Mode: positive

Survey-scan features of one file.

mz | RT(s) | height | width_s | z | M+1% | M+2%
746.561 | 837 | 1.0e2 | 31 | 1 | 47 | -
526.432 | 837 | 1.0e2 | 14 | - | - | -
482.404 | 837 | 6.9e1 | 24 | - | - | -
657.292 | 837 | 6.8e1 | 23 | 1 | 36 | -
336.318 | 837 | 5.1e1 | 4 | - | - | -
426.404 | 837 | 3.9e1 | 6 | - | - | -
436.391 | 837 | 3.9e1 | 14 | - | - | -
112.518 | 838 | 5.4e1 | 64 | - | - | -
408.364 | 838 | 4.6e1 | 13 | - | - | -
263.235 | 838 | 4.3e1 | 10 | - | - | -
379.303 | 838 | 3.5e1 | 6 | - | - | -
408.357 | 840 | 5.0e1 | 4 | - | - | -
243.887 | 840 | 3.9e1 | 5 | - | - | -
438.391 | 840 | 8.9e1 | 6 | - | - | -
615.486 | 840 | 4.8e1 | 5 | - | - | -
182.965 | 841 | 7.1e1 | 5 | - | - | -
571.456 | 841 | 4.5e1 | 4 | - | - | -
476.422 | 841 | 3.7e1 | 5 | - | - | -
658.509 | 842 | 1.3e2 | 40 | 1 | 45 | -
141.985 | 842 | 6.4e1 | 19 | - | - | -
528.409 | 842 | 5.8e1 | 9 | - | - | -
443.331 | 842 | 3.7e1 | 10 | - | - | -
394.340 | 842 | 4.2e1 | 6 | - | - | -
243.881 | 842 | 3.9e1 | 5 | - | - | -
476.414 | 842 | 3.6e1 | 4 | - | - | -
140.995 | 843 | 5.8e1 | 36 | - | - | -
186.976 | 843 | 6.6e1 | 2 | - | - | -
335.277 | 843 | 4.0e1 | 7 | - | - | -
747.557 | 843 | 3.9e1 | 4 | - | - | -
182.962 | 844 | 8.5e1 | 18 | - | - | -
366.326 | 844 | 4.7e1 | 7 | - | - | -
556.438 | 844 | 3.9e1 | 4 | - | - | -
790.584 | 844 | 6.0e1 | 7 | - | - | -
153.953 | 844 | 4.4e1 | 3 | - | - | -
616.473 | 844 | 3.6e1 | 6 | - | - | -
716.547 | 844 | 3.5e1 | 7 | - | - | -
615.487 | 845 | 6.4e1 | 3 | - | - | -
454.378 | 845 | 6.3e1 | 3 | - | - | -
149.023 | 845 | 4.2e1 | 25 | - | - | -
584.465 | 845 | 3.7e1 | 6 | - | - | -
445.118 | 845 | 5.9e1 | 17 | - | - | -
528.415 | 846 | 6.7e1 | 8 | - | - | -
424.382 | 846 | 6.6e1 | 6 | - | - | -
462.406 | 846 | 3.5e1 | 9 | - | - | -
340.353 | 846 | 3.8e1 | 4 | - | - | -
422.368 | 847 | 3.7e1 | 6 | - | - | -
149.954 | 847 | 5.3e1 | 62 | - | - | -
115.965 | 847 | 4.7e1 | 104 | - | - | -
186.979 | 848 | 6.6e1 | 6 | - | - | -
436.385 | 848 | 4.1e1 | 4 | - | - | -
396.333 | 848 | 4.1e1 | 7 | - | - | -
476.426 | 848 | 3.6e1 | 4 | - | - | -
527.435 | 849 | 4.8e1 | 30 | - | - | -
703.545 | 849 | 4.1e1 | 6 | - | - | -
440.352 | 849 | 6.1e1 | 3 | - | - | -
512.408 | 849 | 5.1e1 | 9 | - | - | -
498.403 | 849 | 4.6e1 | 12 | 1 | 51 | -
570.452 | 850 | 1.3e2 | 7 | - | - | -
462.412 | 850 | 3.6e1 | 4 | - | - | -
452.401 | 850 | 9.2e1 | 15 | - | - | -
356.384 | 852 | 7.6e1 | 10 | 1 | 37 | -
424.376 | 852 | 6.5e1 | 7 | - | - | -
571.464 | 852 | 5.7e1 | 20 | - | - | -
450.404 | 852 | 5.6e1 | 28 | - | - | -
453.412 | 852 | 3.8e1 | 5 | - | - | -
421.347 | 852 | 3.7e1 | 11 | - | - | -
182.964 | 852 | 8.4e1 | 9 | - | - | -
356.392 | 852 | 8.4e1 | 7 | - | - | -
572.440 | 852 | 6.1e1 | 6 | - | - | -
487.365 | 852 | 4.2e1 | 8 | - | - | -
243.885 | 853 | 5.3e1 | 12 | - | - | -
335.276 | 853 | 4.8e1 | 7 | - | - | -
584.464 | 853 | 4.4e1 | 6 | - | - | -
436.389 | 853 | 4.4e1 | 11 | - | - | -
526.430 | 854 | 1.3e2 | 23 | - | - | -
438.390 | 854 | 9.4e1 | 12 | - | - | -
141.984 | 854 | 5.9e1 | 3 | - | - | -
496.420 | 854 | 5.3e1 | 12 | - | - | -
366.317 | 854 | 4.2e1 | 8 | - | - | -
540.449 | 854 | 3.9e1 | 9 | - | - | -
462.401 | 854 | 3.8e1 | 4 | - | - | -
483.410 | 854 | 3.8e1 | 19 | - | - | -
408.363 | 854 | 5.7e1 | 10 | - | - | -
475.406 | 855 | 4.2e1 | 14 | - | - | -
662.241 | 855 | 3.5e1 | 5 | - | - | -
661.227 | 855 | 9.5e1 | 15 | 1 | 44 | -
529.441 | 855 | 4.5e1 | 9 | - | - | -
702.537 | 856 | 1.0e2 | 21 | 1 | 44 | -
678.251 | 856 | 4.6e1 | 3 | 1 | 39 | -
639.280 | 856 | 4.6e1 | 15 | - | - | -
377.326 | 856 | 4.2e1 | 5 | - | - | -
427.376 | 856 | 3.9e1 | 6 | - | - | -
529.429 | 856 | 3.9e1 | 6 | - | - | -
512.403 | 856 | 5.0e1 | 7 | - | - | -
542.429 | 856 | 3.9e1 | 6 | - | - | -
426.407 | 856 | 3.8e1 | 4 | - | - | -
450.401 | 857 | 5.3e1 | 6 | - | - | -
462.408 | 857 | 4.2e1 | 13 | - | - | -
421.352 | 857 | 3.6e1 | 3 | - | - | -
422.377 | 858 | 4.3e1 | 10 | - | - | -
